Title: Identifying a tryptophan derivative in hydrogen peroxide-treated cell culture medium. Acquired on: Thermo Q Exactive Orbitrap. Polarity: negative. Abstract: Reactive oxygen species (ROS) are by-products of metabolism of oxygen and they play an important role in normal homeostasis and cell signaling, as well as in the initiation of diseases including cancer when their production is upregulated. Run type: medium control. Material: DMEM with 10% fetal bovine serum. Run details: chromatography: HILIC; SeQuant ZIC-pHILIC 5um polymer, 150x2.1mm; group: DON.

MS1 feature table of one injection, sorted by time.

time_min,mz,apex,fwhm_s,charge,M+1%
8.56,106.0600,5.8e4,10,-,-
8.56,165.0773,5.6e4,61,-,-
8.56,292.8916,4.0e4,26,-,-
8.56,228.9315,3.5e4,32,-,-
8.56,222.9145,3.1e4,29,-,-
8.56,188.0936,2.6e4,23,-,-
8.56,143.0354,2.2e4,12,-,-
8.59,187.0968,1.2e5,12,1,8
8.59,134.9721,1.0e5,57,-,-
8.59,172.9165,2.3e4,14,-,-
8.68,131.0352,2.2e5,8,-,-
8.70,157.0511,1.0e5,9,-,-
8.70,161.0460,4.4e4,5,-,-
8.72,125.0346,5.7e4,29,-,-
8.72,115.0503,4.5e4,17,-,-
8.72,255.0598,4.0e4,16,-,-
8.75,269.0546,1.2e5,16,1,10
8.75,234.0746,1.1e5,16,-,-
8.75,297.0706,8.1e4,13,-,-
8.75,144.0422,7.2e4,15,-,-
8.75,154.0864,5.0e4,53,-,-
8.75,350.1572,2.4e4,13,-,-
8.81,107.9330,4.8e4,131,-,-
8.81,152.9949,4.5e4,27,-,-
8.81,190.0390,3.8e4,11,-,-
8.81,212.0591,2.3e4,21,-,-
8.83,121.0810,1.0e5,14,-,-
8.83,174.0614,6.4e4,17,-,-
8.83,96.9837,4.8e4,234,-,-
8.83,214.0542,2.5e4,16,-,-
8.88,117.0676,2.0e5,16,1,7
8.88,156.0632,7.5e4,14,-,-
8.88,255.1325,6.9e4,16,-,-
8.88,200.9767,3.2e4,26,-,-
8.88,116.1387,2.8e4,6,-,-
8.88,262.0285,2.8e4,17,-,-
8.90,116.0476,1.8e5,17,-,-
8.90,116.0927,1.6e5,8,-,-
8.90,290.0370,1.2e5,22,-,-
8.90,165.0185,9.6e4,129,-,-
8.90,116.0939,8.6e4,8,-,-
8.90,196.0607,5.7e4,27,-,-
8.90,135.0441,4.8e4,31,-,-
8.90,122.0598,3.6e4,20,-,-
8.90,184.9672,3.1e4,65,-,-
8.90,206.0463,2.9e4,73,-,-
8.90,240.0463,2.6e4,14,-,-
8.92,179.0342,2.1e5,28,1,10
8.94,282.0844,2.0e5,15,1,12
8.94,105.9349,1.1e5,128,-,-
8.94,132.8668,7.4e4,32,-,-
8.94,143.0339,5.5e4,13,-,-
8.94,134.8650,2.3e4,21,-,-
8.96,259.1300,3.6e4,15,-,-
8.96,163.0724,2.5e4,28,-,-
8.98,156.9420,4.5e4,15,-,-
9.01,157.0511,2.0e5,18,-,-
9.01,159.0668,2.0e5,25,-,-
9.01,150.0663,1.9e5,27,-,-
9.01,189.0775,1.1e5,20,-,-
9.01,107.0240,9.0e4,27,-,-
9.01,216.0886,8.0e4,25,-,-
9.01,94.9960,8.0e4,20,-,-
9.01,204.0885,6.9e4,25,-,-
9.01,187.0619,6.7e4,11,-,-
9.01,106.0593,6.2e4,15,-,-
9.01,161.0460,6.2e4,7,-,-
9.01,225.0890,6.0e4,27,-,-
9.01,160.0619,5.9e4,27,-,-
9.01,200.0935,5.7e4,27,-,-
9.01,212.0937,5.5e4,6,-,-
9.01,183.0669,5.1e4,20,-,-
9.01,228.0887,5.1e4,27,-,-
9.01,135.0553,4.8e4,25,-,-
9.01,243.0997,4.8e4,24,-,-
9.01,188.0571,4.7e4,27,-,-
9.01,203.0930,4.1e4,10,-,-
9.01,133.0397,4.0e4,25,-,-
9.01,174.0664,4.0e4,27,-,-
9.01,148.0619,3.9e4,27,-,-
9.01,135.0301,3.8e4,11,-,-
9.01,185.0825,3.8e4,11,-,-
9.01,230.1043,3.6e4,28,-,-
9.01,119.0240,3.6e4,28,-,-
9.01,199.0731,3.5e4,25,-,-
9.01,201.0774,3.4e4,6,-,-
9.01,142.0400,3.4e4,10,-,-
9.01,201.0887,3.3e4,27,-,-
9.01,164.0650,3.1e4,25,-,-
9.01,179.0567,3.0e4,15,-,-
9.01,110.0430,2.8e4,32,-,-
9.01,191.0568,2.8e4,21,-,-
9.01,241.0841,2.8e4,24,-,-
9.01,164.0569,2.7e4,24,-,-
9.01,143.0354,2.5e4,11,-,-
9.01,89.0134,2.3e4,29,-,-
9.01,242.1044,2.2e4,7,-,-
9.03,152.0013,4.2e4,28,-,-
9.03,93.0084,3.6e4,25,-,-
9.03,257.1152,3.3e4,10,-,-
